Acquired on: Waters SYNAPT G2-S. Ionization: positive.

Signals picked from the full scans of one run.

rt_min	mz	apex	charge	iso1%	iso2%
5.41	195.065	4.9e3	-	-	-
5.41	137.987	3.2e3	-	-	-
5.46	233.078	3.2e3	-	-	-
5.54	286.201	4.8e5	1	14	-
5.54	227.127	1.8e4	1	13	-
5.60	330.226	6.4e3	-	-	-
5.60	223.094	4.9e3	-	-	-
5.60	133.064	2.8e3	-	-	-
5.68	463.156	6.6e4	-	-	-
5.68	170.060	5.8e4	-	-	-
5.68	151.075	2.7e4	-	-	-
5.68	247.132	1.0e4	-	-	-
5.68	265.142	4.4e3	-	-	-
5.68	115.054	3.4e3	-	-	-
5.68	123.081	2.5e3	-	-	-
5.74	165.091	5.9e3	-	-	-
5.74	387.165	3.4e3	-	-	-
5.74	401.177	3.4e3	-	-	-
5.74	409.145	2.8e3	-	-	-
5.80	328.211	1.3e4	-	-	-
5.80	345.187	7.0e3	1	19	-
5.87	286.201	3.7e4	-	-	-
5.87	371.167	4.4e3	-	-	-
5.93	374.252	9.7e3	1	21	-
5.93	125.096	4.1e3	-	-	-
5.93	203.107	3.0e3	-	-	-
6.01	303.195	1.4e5	-	-	-
6.01	331.226	2.1e4	1	23	-
6.01	159.117	8.6e3	-	-	-
6.01	245.153	8.5e3	-	-	-
6.01	128.062	5.5e3	-	-	-
6.01	143.085	5.4e3	-	-	-
6.01	117.070	5.1e3	-	-	-
6.01	141.070	4.2e3	-	-	-
6.01	183.117	3.4e3	-	-	-
6.01	161.132	2.8e3	-	-	-
6.01	185.132	2.4e3	-	-	-
6.01	129.070	2.3e3	-	-	-
6.01	165.070	2.3e3	-	-	-
6.01	169.101	2.1e3	-	-	-
6.07	330.227	8.9e4	-	-	-
6.07	477.171	1.9e4	-	-	-
6.07	469.203	1.7e4	-	-	-
6.07	298.200	1.1e4	1	27	-
6.07	372.236	9.6e3	-	-	-
6.07	411.161	7.2e3	1	24	-
6.07	235.131	4.2e3	-	-	-
6.07	180.102	3.7e3	-	-	-
6.07	235.169	3.4e3	-	-	-
6.07	387.198	3.3e3	1	18	-
6.07	293.172	2.8e3	-	-	-
6.07	201.127	2.5e3	-	-	-
6.07	137.096	2.3e3	-	-	-
6.07	411.198	2.0e3	-	-	-
6.15	201.163	6.3e3	-	-	-
6.15	400.267	5.4e3	-	-	-
6.21	229.085	7.4e5	1	12	-
6.21	308.185	9.8e4	1	16	-
6.21	313.218	3.8e4	1	11	-
6.21	347.220	3.4e4	-	-	-
6.21	329.210	1.8e4	-	-	-
6.21	563.243	1.7e4	1	28	-
6.21	455.186	1.5e4	1	24	-
6.21	249.111	7.3e3	-	-	-
6.21	253.142	5.2e3	-	-	-
6.21	247.093	4.3e3	-	-	-
6.21	121.065	2.1e3	-	-	-
6.27	310.200	1.0e6	1	16	-
6.27	251.127	2.8e4	1	17	-
6.27	413.176	8.6e3	1	19	-
6.27	435.161	8.2e3	-	-	-
6.27	219.137	6.8e3	-	-	-
6.27	273.108	5.4e3	-	-	-
6.27	332.183	5.0e3	-	-	-
6.27	121.101	4.9e3	-	-	-
6.27	131.086	4.0e3	-	-	-
6.27	279.157	2.1e3	-	-	-
6.27	105.070	2.1e3	-	-	-
6.35	565.259	4.7e4	-	-	-
6.35	457.202	1.4e4	-	-	-
6.35	358.257	8.5e3	-	-	-
6.35	297.166	8.3e3	-	-	-
6.35	318.209	7.2e3	-	-	-
6.35	349.236	4.6e3	-	-	-
6.35	223.168	4.2e3	-	-	-
6.35	464.298	3.9e3	-	-	-
6.35	283.205	3.1e3	-	-	-
6.35	393.223	3.0e3	-	-	-
6.35	489.246	2.8e3	-	-	-
6.35	373.182	2.3e3	-	-	-
6.35	205.158	2.3e3	-	-	-
6.35	399.197	2.2e3	-	-	-
6.41	505.238	2.5e4	-	-	-
6.41	477.170	2.1e4	-	-	-
6.41	271.205	1.4e4	1	22	-
6.41	437.178	1.2e4	-	-	-
6.41	398.252	9.6e3	-	-	-
6.41	253.194	8.7e3	-	-	-
6.41	493.165	4.5e3	-	-	-
6.41	288.159	3.3e3	-	-	-
6.41	259.132	3.3e3	-	-	-
6.41	360.273	3.3e3	-	-	-
6.41	281.135	2.5e3	-	-	-
6.41	415.193	2.5e3	-	-	-
6.41	269.189	2.1e3	-	-	-
6.41	217.031	2.0e3	-	-	-
6.49	300.216	1.4e5	1	16	-
6.49	521.233	1.5e4	-	-	-
6.49	165.091	1.3e4	-	-	-
6.49	289.218	1.2e4	-	-	-
6.49	149.096	8.7e3	-	-	-
6.49	261.147	8.5e3	-	-	-
6.49	401.213	7.7e3	-	-	-
6.49	241.142	7.6e3	-	-	-
6.49	275.127	5.8e3	-	-	-
6.49	229.142	3.3e3	-	-	-
6.49	342.227	3.0e3	-	-	-
6.49	287.200	2.8e3	-	-	-
6.49	189.127	2.4e3	-	-	-
6.49	263.125	2.0e3	-	-	-
6.55	453.171	8.0e3	-	-	-
6.55	322.200	6.8e3	-	-	-
6.55	181.085	4.7e3	-	-	-
6.55	293.135	4.2e3	1	25	-
6.55	237.147	3.5e3	-	-	-
6.55	267.121	3.0e3	-	-	-
6.55	305.172	2.2e3	-	-	-
6.63	356.242	3.1e4	1	21	-
6.63	317.210	1.5e4	-	-	-
6.63	403.228	1.1e4	-	-	-
6.63	533.233	8.8e3	-	-	-
6.63	344.242	8.5e3	-	-	-
6.63	233.117	8.1e3	-	-	-
6.63	435.197	6.7e3	-	-	-
6.63	205.122	6.0e3	-	-	-
6.63	265.141	4.6e3	-	-	-
6.63	335.220	4.2e3	-	-	-
6.63	147.080	3.7e3	-	-	-
6.63	529.260	3.6e3	-	-	-
6.63	427.195	3.5e3	-	-	-
6.63	453.207	3.4e3	-	-	-
6.63	400.268	3.3e3	-	-	-
6.63	372.272	3.0e3	-	-	-
6.63	237.184	2.8e3	-	-	-
6.69	153.127	1.1e4	-	-	-
6.69	135.080	8.2e3	-	-	-
6.69	135.117	6.5e3	-	-	-
6.69	177.091	4.0e3	-	-	-
6.69	413.264	2.9e3	-	-	-
6.69	371.257	2.3e3	-	-	-
6.69	272.129	2.2e3	-	-	-
6.69	389.118	2.2e3	-	-	-
6.69	107.086	2.2e3	-	-	-
6.69	605.290	2.0e3	-	-	-
6.75	430.294	2.3e4	-	-	-
6.75	451.192	1.3e4	-	-	-
6.75	147.117	3.4e3	-	-	-
6.75	193.122	2.9e3	-	-	-
6.75	275.162	2.6e3	-	-	-
6.75	189.163	2.2e3	-	-	-
6.75	377.230	2.1e3	-	-	-
6.83	314.232	6.4e5	1	16	-
6.83	367.136	1.2e4	-	-	-
6.83	277.141	9.0e3	-	-	-
6.83	373.197	4.4e3	-	-	-
6.83	326.232	4.4e3	-	-	-
6.83	191.106	4.4e3	-	-	-
6.83	317.135	3.9e3	-	-	-
6.83	231.137	3.2e3	-	-	-
6.83	151.075	3.1e3	-	-	-
6.83	481.203	2.7e3	-	-	-
6.83	204.086	2.7e3	-	-	-
6.83	235.169	2.6e3	-	-	-
6.83	315.194	2.0e3	-	-	-
6.89	358.258	7.7e4	1	20	-
6.89	355.172	6.5e4	-	-	-
6.89	338.232	2.9e4	-	-	-
6.89	357.277	1.7e4	-	-	-
6.89	355.262	8.7e3	1	33	-
6.89	591.312	8.3e3	-	-	-
6.89	199.021	7.5e3	-	-	-
6.89	213.146	6.6e3	-	-	-
6.89	391.134	4.8e3	-	-	-
6.89	589.296	3.3e3	-	-	-
6.89	373.273	3.3e3	-	-	-
6.89	535.213	2.7e3	-	-	-
6.97	316.247	3.1e4	-	-	-
6.97	414.298	1.4e4	1	24	-
6.97	301.179	1.3e4	-	-	-
6.97	535.285	9.9e3	-	-	-
6.97	257.226	7.3e3	-	-	-
6.97	453.172	7.2e3	-	-	-
6.97	439.192	6.6e3	-	-	-
6.97	519.218	6.4e3	-	-	-
6.97	295.151	6.1e3	-	-	-
6.97	369.151	5.3e3	-	-	-
6.97	485.232	4.9e3	1	24	-
6.97	303.194	4.1e3	-	-	-
6.97	229.124	4.0e3	-	-	-
6.97	203.106	3.4e3	-	-	-
